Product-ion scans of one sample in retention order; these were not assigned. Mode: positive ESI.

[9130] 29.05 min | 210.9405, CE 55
92.234 (100) 67.780 (97) 102.544 (94) 60.621 (90) 64.281 (90) 98.406 (90) 65.978 (80) 50.516 (79) 62.680 (70)

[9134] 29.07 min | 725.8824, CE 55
589.433 (100) 599.204 (81) 206.945 (78) 436.044 (76) 144.077 (66)

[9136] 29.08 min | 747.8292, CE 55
449.645 (100) 131.455 (96) 93.542 (92) 66.684 (84) 86.227 (84) 64.168 (81) 72.067 (81) 172.020 (80)

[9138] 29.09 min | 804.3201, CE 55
705.429 (100) 511.738 (97) 304.355 (89) 345.143 (84) 289.040 (83) 69.974 (75) 156.065 (74) 91.988 (71)

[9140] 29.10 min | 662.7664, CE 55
565.451 (100) 102.905 (76) 135.026 (75) 405.035 (72) 214.863 (71) 60.901 (71)

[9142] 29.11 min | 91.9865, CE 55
64.574 (100) 63.963 (100) 57.297 (95) 63.590 (85) 52.724 (82)

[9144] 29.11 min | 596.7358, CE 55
78.181 (100) 435.826 (98) 87.107 (94) 175.498 (85) 84.942 (79) 91.749 (79) 56.382 (77)

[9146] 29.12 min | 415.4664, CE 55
227.185 (100) 94.210 (92) 189.376 (91) 61.999 (72)

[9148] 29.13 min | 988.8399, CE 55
986.084 (100) 346.680 (65) 467.708 (61) 651.425 (59) 498.484 (59)

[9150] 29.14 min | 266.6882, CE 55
209.096 (100) 247.452 (98) 63.680 (86) 195.749 (86) 76.857 (80) 72.244 (79) 79.980 (75)

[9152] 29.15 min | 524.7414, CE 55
387.632 (100) 103.378 (98) 470.695 (98) 96.754 (95) 73.192 (93) 103.731 (90) 97.712 (90) 76.399 (89) 219.765 (89) 70.317 (89) 152.746 (88) 129.178 (88) 55.796 (84) 53.081 (83) 59.310 (83) 63.273 (80) 69.859 (76)

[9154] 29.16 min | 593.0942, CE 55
430.066 (100) 518.335 (94) 349.725 (93) 161.184 (91) 141.954 (88) 65.084 (81)

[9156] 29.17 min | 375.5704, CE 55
349.004 (100) 145.544 (88) 73.155 (84) 61.488 (77) 78.800 (77)

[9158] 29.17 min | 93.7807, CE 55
67.313 (100) 78.597 (94) 62.157 (81)

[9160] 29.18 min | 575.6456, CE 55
251.166 (100) 555.836 (98) 122.086 (93) 468.217 (90) 138.012 (81) 88.042 (78) 69.097 (76)

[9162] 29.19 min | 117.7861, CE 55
60.202 (100) 51.358 (74) 54.483 (74)

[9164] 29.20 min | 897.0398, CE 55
261.768 (100) 468.556 (97) 542.989 (86) 77.911 (77)

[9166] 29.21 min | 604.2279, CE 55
140.912 (100) 53.461 (93) 79.978 (92)

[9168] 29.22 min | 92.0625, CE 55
69.305 (100) 71.873 (91) 71.148 (82) 64.059 (80) 58.701 (78) 54.586 (75)

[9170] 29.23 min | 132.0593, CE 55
107.256 (100) 67.467 (97) 54.308 (95) 53.669 (94) 69.831 (86) 72.604 (83) 57.099 (82) 56.711 (82) 66.018 (80)

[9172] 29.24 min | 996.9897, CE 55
596.774 (100) 515.895 (95) 452.360 (92) 217.874 (86) 136.872 (85)

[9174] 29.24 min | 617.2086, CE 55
88.103 (100) 198.009 (88) 65.927 (84) 50.960 (69)

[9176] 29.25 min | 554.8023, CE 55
522.895 (100) 120.850 (100) 238.778 (97) 469.363 (95) 155.113 (90) 298.349 (88) 124.123 (86) 79.016 (76)

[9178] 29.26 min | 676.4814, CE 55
204.985 (100) 269.196 (94) 328.538 (93) 62.138 (93) 93.576 (91) 367.115 (88) 102.185 (85) 58.806 (82) 113.486 (80)

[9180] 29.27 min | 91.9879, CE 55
55.569 (100) 61.228 (96)

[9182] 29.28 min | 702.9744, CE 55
673.106 (100) 352.394 (90) 297.620 (85) 102.546 (80) 56.813 (80) 202.865 (78) 85.692 (75) 64.215 (69) 87.690 (67) 56.810 (63)

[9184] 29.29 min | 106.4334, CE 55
75.487 (100) 76.849 (91) 103.046 (91) 66.003 (84) 68.200 (81) 62.275 (79)

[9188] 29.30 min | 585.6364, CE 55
154.611 (100) 195.137 (89) 106.725 (83) 200.144 (82) 135.348 (75) 78.441 (70) 50.053 (64)

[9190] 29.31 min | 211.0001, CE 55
111.532 (100) 102.673 (98) 65.613 (89) 133.037 (87) 98.299 (85) 128.850 (84) 76.785 (83) 57.394 (80) 50.200 (78)

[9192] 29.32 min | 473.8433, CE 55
374.394 (100) 236.968 (86) 81.113 (81) 82.882 (76) 56.084 (72)

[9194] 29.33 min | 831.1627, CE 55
648.437 (100) 240.023 (100) 599.810 (99) 311.355 (71) 62.887 (67)

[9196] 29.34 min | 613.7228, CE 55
570.811 (100) 151.972 (98) 272.807 (94) 310.303 (89) 152.850 (87) 272.742 (79) 310.340 (79) 65.050 (77) 76.018 (74)

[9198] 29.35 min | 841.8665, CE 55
720.751 (100) 816.467 (99) 602.189 (89) 82.093 (80) 78.900 (79)

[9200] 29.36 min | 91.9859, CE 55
76.815 (100) 77.503 (96) 65.206 (96) 71.890 (90) 56.506 (87) 58.190 (80)

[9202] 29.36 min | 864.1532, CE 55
771.379 (100) 207.956 (96) 283.774 (90) 336.690 (82) 337.047 (80)

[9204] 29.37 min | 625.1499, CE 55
101.124 (100) 56.954 (97) 267.944 (95) 79.993 (87)

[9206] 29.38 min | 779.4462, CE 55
317.959 (100) 515.737 (84) 363.967 (83) 85.066 (79) 60.926 (78) 85.061 (78) 96.870 (75) 77.901 (66) 88.996 (65) 137.060 (65)

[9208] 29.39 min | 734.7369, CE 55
295.201 (100) 701.495 (100) 108.844 (88) 536.271 (83) 148.051 (79)

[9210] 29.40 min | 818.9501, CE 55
168.676 (100) 296.615 (98) 311.198 (98) 172.780 (90) 202.953 (86) 79.320 (84) 58.744 (80) 70.290 (79) 62.068 (73)

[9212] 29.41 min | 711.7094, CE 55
103.382 (100) 51.276 (90) 83.910 (89) 70.722 (84) 54.196 (83) 51.278 (82) 71.605 (77)

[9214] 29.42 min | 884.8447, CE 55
341.798 (100) 599.620 (96) 315.283 (96) 123.137 (86)

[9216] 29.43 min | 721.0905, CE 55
303.871 (100) 430.934 (81) 127.239 (75) 91.100 (68) 79.671 (68) 51.475 (65) 52.470 (65) 66.133 (63) 88.759 (61) 94.452 (58)

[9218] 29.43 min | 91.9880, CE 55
85.805 (100) 62.010 (97) 61.745 (96) 62.723 (91) 62.888 (89) 90.217 (86) 65.542 (82) 63.390 (80) 59.156 (79) 57.474 (79) 54.972 (78)

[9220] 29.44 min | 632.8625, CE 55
613.882 (100) 605.459 (98) 57.931 (75) 55.002 (70)

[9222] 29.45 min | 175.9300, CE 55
138.360 (100) 80.966 (92) 98.536 (87) 71.306 (83) 60.863 (77)

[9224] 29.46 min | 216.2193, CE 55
169.932 (100) 180.249 (88) 176.399 (83) 112.843 (81) 119.767 (77) 138.164 (74) 115.387 (68)

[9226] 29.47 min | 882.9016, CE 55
817.262 (100) 627.384 (90) 162.057 (78) 402.841 (77)

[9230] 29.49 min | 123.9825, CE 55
108.067 (100) 51.400 (80)

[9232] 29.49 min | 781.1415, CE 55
396.876 (100) 331.259 (96) 109.905 (82) 61.035 (72) 96.071 (65)

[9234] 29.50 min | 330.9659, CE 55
82.345 (100) 109.357 (85) 89.812 (84) 78.732 (80) 197.603 (80) 158.219 (79) 204.005 (79) 191.434 (79) 106.613 (77) 77.791 (74) 88.336 (73) 205.081 (71) 54.852 (67) 58.972 (59)

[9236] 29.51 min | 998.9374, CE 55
995.329 (100) 120.973 (87) 502.929 (78) 452.809 (70) 97.006 (67) 345.831 (65)

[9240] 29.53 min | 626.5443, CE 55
84.232 (100) 306.512 (98) 243.716 (96) 134.038 (93) 114.805 (87) 51.439 (86) 86.322 (83) 80.212 (82) 93.571 (81) 79.885 (79)

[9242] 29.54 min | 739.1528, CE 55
246.154 (100) 83.071 (98) 164.067 (93) 77.937 (92)

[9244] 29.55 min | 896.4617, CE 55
659.468 (100) 475.185 (87) 103.871 (81) 69.884 (78) 425.337 (77)

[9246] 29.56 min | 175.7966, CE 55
112.747 (100) 65.704 (95) 128.382 (93) 67.292 (87)

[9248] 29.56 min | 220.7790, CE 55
98.052 (100) 210.806 (98) 142.073 (97) 61.005 (97)

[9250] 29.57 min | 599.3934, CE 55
573.163 (100) 102.937 (96) 176.816 (95) 285.338 (86) 93.067 (81) 60.037 (67)

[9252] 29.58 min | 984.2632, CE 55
420.068 (100) 917.128 (87) 736.309 (75) 509.834 (74) 280.161 (69)

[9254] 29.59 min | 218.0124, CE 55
155.014 (100) 92.884 (87) 156.829 (86) 54.002 (74) 70.036 (69) 53.944 (64)

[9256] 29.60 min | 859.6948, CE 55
650.998 (100) 183.510 (98) 482.567 (93) 68.554 (85) 77.459 (76) 244.650 (75)

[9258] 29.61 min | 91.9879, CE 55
57.062 (100) 50.767 (96) 52.069 (78)

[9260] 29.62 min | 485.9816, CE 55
325.725 (100) 290.754 (95) 406.284 (90) 103.668 (89) 107.492 (86) 87.285 (86) 53.804 (77)

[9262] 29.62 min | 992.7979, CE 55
691.044 (100) 120.994 (87) 72.633 (84) 102.169 (80) 110.341 (77) 92.249 (76) 71.150 (74) 111.759 (71)

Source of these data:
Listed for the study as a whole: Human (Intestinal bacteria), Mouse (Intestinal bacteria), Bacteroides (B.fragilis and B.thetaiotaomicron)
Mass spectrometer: Thermo Q-Exactive HF
Study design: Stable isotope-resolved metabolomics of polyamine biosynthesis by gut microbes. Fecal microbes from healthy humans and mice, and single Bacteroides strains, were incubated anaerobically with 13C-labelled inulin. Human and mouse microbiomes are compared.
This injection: time: 24 h; method: Fmoc-derivatization-LC-HRMS; treatment: 13C-labelled inulin tracer; material: microbial cells; sample source: Human feces
Study: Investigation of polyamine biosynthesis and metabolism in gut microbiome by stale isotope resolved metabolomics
